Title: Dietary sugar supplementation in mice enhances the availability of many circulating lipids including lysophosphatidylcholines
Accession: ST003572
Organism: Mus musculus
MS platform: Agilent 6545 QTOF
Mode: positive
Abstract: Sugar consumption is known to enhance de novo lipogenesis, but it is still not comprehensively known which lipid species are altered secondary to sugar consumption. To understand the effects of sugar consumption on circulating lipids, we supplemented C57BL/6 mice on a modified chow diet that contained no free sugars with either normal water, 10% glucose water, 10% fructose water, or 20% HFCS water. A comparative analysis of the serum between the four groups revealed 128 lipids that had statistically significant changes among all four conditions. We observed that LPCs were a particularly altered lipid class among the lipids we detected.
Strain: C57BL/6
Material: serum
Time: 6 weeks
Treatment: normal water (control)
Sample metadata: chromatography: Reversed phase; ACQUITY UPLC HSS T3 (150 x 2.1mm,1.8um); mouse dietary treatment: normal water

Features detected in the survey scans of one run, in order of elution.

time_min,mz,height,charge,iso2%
2.52,455.4,6.3e2,-,-
2.52,441.4,5.0e2,-,-
2.53,297.2,9.3e2,-,-
2.53,386.2,3.5e2,-,-
2.55,405.1,5.9e2,-,-
2.55,848.5,3.1e2,-,-
2.55,902.8,6.2e2,-,-
2.55,323.1,6.0e2,-,-
2.55,242.9,4.4e2,-,-
2.55,269.2,3.8e2,-,-
2.56,370.3,6.7e2,-,-
2.56,251.2,6.5e2,-,-
2.56,334.3,4.3e2,-,-
2.56,410.2,3.1e2,-,-
2.58,186.2,8.0e2,-,-
2.58,279.2,4.4e2,-,-
2.58,221.1,3.3e2,-,-
2.59,502.4,5.0e2,-,-
2.59,256.3,3.8e2,-,-
2.59,804.5,2.9e2,-,-
2.59,390.9,2.8e2,-,-
2.60,473.4,1.6e3,-,-
2.60,295.2,9.8e2,-,-
2.60,290.3,7.4e2,-,-
2.60,251.1,6.0e2,-,-
2.60,335.2,4.4e2,-,-
2.60,412.9,4.0e2,-,-
2.60,212.2,3.5e2,-,-
2.62,474.4,5.1e2,-,-
2.63,515.4,3.1e2,-,-
2.64,305.3,1.1e3,-,-
2.64,231.2,5.5e2,-,-
2.65,382.3,4.3e2,-,-
2.69,279.3,3.7e2,-,-
2.69,337.2,3.3e2,-,-
2.70,675.5,3.9e2,-,-
2.71,447.2,3.7e2,-,-
2.71,534.3,3.6e2,-,-
2.71,1254.7,3.0e2,-,-
2.72,600.4,7.9e2,1,-
